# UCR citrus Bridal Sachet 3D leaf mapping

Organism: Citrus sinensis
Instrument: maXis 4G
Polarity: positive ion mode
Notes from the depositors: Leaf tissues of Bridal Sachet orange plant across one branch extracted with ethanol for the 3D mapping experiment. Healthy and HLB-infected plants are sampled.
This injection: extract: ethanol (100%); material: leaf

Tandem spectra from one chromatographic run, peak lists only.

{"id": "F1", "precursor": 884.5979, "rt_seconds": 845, "peak_list": [[884.597,100],[89.057,21],[713.450,20],[133.086,18],[277.223,17],[233.183,14],[234.196,14],[131.067,9],[177.114,9],[429.185,9],[757.481,9],[375.198,8],[147.074,8],[87.040,8],[331.178,7],[193.132,7],[867.559,7],[714.439,6],[382.865,6],[218.088,6],[683.390,6],[259.206,5]]}

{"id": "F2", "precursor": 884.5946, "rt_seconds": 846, "peak_list": [[884.590,100],[713.449,47],[714.442,41],[233.187,40],[89.055,30],[177.110,22],[235.963,17],[234.195,15],[311.289,15],[371.224,15],[277.217,14],[133.084,12],[867.559,12],[303.235,11],[209.074,11],[582.374,11],[815.431,10],[131.071,10],[191.148,10],[457.770,10],[756.430,10],[232.179,9]]}

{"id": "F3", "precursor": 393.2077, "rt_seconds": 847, "peak_list": [[393.213,100],[226.945,11],[158.978,7],[265.965,7],[197.962,6],[391.129,5],[189.013,5],[345.170,4],[158.946,4],[311.122,3],[389.973,3],[258.895,3],[377.322,3]]}

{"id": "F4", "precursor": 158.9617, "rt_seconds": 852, "peak_list": [[90.973,100],[158.959,22],[90.947,10],[135.954,5]]}

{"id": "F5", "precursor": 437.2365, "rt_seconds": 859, "peak_list": [[437.236,100],[434.753,11],[435.214,10],[89.063,8],[434.277,8],[230.982,8],[435.283,7],[371.212,7],[208.887,6],[213.981,6],[434.977,5],[435.180,5],[320.853,5],[226.957,4],[389.901,4],[142.933,3]]}

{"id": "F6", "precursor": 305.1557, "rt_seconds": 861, "peak_list": [[305.158,100],[303.149,13],[138.905,9],[192.006,6],[152.963,4],[237.980,4],[212.235,3]]}

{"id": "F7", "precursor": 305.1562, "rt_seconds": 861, "peak_list": [[305.157,100],[303.141,7],[144.983,5],[303.097,5]]}

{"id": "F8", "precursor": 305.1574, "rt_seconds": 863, "peak_list": [[305.158,100],[303.140,14],[303.090,7],[240.899,5],[283.865,3]]}

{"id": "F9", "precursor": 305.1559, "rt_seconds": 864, "peak_list": [[305.158,100],[303.139,11],[212.237,5],[213.245,4],[236.028,3],[303.100,3]]}

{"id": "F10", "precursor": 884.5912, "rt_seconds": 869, "peak_list": [[884.599,100],[713.453,22],[233.189,18],[89.055,17],[868.571,13],[714.444,12],[149.095,11],[87.040,9],[159.119,9],[277.237,9],[613.329,8],[226.951,8],[655.368,7],[758.486,6],[243.116,6],[91.049,6],[375.204,6],[465.878,6],[268.856,5],[278.217,5],[234.192,5],[239.144,5]]}

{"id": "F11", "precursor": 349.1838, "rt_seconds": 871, "peak_list": [[349.186,100],[347.172,12],[283.026,4],[293.071,4],[216.924,4],[347.135,4]]}

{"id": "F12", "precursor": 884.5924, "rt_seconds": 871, "peak_list": [[884.594,100],[233.187,15],[133.085,11],[226.953,10],[867.556,6],[757.478,6],[713.438,6],[868.576,6],[158.960,6],[89.055,5],[278.224,5],[149.094,5],[581.384,4],[139.067,4],[374.059,4],[165.090,3],[882.592,3],[277.217,3],[309.983,3],[245.971,3],[817.467,3],[275.241,3]]}

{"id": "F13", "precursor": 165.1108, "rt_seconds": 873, "peak_list": [[165.108,100],[124.085,29],[148.087,25],[107.060,22],[149.075,5]]}

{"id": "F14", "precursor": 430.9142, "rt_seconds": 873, "peak_list": [[226.950,100],[415.259,40],[158.962,26],[90.972,25],[89.056,15],[216.921,9],[429.350,8],[121.057,7],[175.094,7],[423.255,7],[428.320,7],[407.195,7],[283.181,6],[427.703,6],[365.209,6],[168.985,6],[428.228,5],[429.236,5],[268.034,5],[316.184,5],[364.725,5],[294.946,5]]}

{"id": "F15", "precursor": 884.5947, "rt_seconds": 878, "peak_list": [[884.601,100],[277.216,31],[89.057,25],[867.566,24],[177.111,22],[233.186,21],[133.084,17],[327.207,9],[121.060,9],[799.670,8],[527.753,8],[551.292,8],[880.541,8],[226.931,8],[221.141,7],[680.552,7],[90.974,7],[200.957,7],[719.649,7],[150.067,7],[740.717,7],[116.923,7]]}

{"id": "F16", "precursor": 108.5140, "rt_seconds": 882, "peak_list": [[87.000,100],[96.008,28],[86.001,20],[97.004,17],[89.000,15],[107.013,12],[81.930,10]]}

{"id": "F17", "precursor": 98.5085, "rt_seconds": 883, "peak_list": [[86.999,100],[96.004,75],[97.006,23],[90.941,13],[77.998,12]]}

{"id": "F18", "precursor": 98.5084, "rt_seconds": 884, "peak_list": [[87.001,100],[96.005,97],[86.015,13],[77.994,13],[88.998,11],[90.944,10],[97.006,8]]}

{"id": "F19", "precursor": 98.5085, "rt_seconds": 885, "peak_list": [[87.000,100],[96.006,74],[90.939,14]]}

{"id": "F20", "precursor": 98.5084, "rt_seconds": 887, "peak_list": [[96.004,100],[86.998,63],[77.996,15],[88.021,14],[88.008,14],[97.005,13],[89.001,8]]}

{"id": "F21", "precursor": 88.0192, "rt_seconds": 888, "peak_list": [[77.995,100],[82.991,67],[86.000,61]]}

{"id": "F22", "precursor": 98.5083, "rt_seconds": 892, "peak_list": [[96.006,100],[87.000,100],[86.003,14],[88.000,9],[92.941,7],[77.996,5],[90.942,5]]}

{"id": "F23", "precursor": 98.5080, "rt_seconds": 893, "peak_list": [[96.004,100],[87.002,40],[90.000,12],[90.956,10],[95.006,10],[77.994,9],[86.001,9]]}

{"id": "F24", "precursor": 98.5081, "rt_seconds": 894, "peak_list": [[86.999,100],[96.005,72],[88.004,7],[90.005,6],[78.000,5],[95.007,5],[95.022,4]]}

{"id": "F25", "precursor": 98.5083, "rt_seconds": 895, "peak_list": [[96.006,100],[86.999,65],[97.005,8],[95.010,6]]}

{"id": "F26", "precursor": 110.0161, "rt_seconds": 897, "peak_list": [[87.000,100],[96.005,69],[99.009,39],[77.995,27],[98.010,15],[105.012,12],[82.992,8],[90.945,6],[88.002,6],[97.004,5],[86.000,5],[108.013,5],[95.006,4]]}

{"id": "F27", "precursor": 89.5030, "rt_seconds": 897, "peak_list": [[86.999,100],[86.000,14],[77.996,13],[87.058,6],[77.000,4],[88.003,4]]}
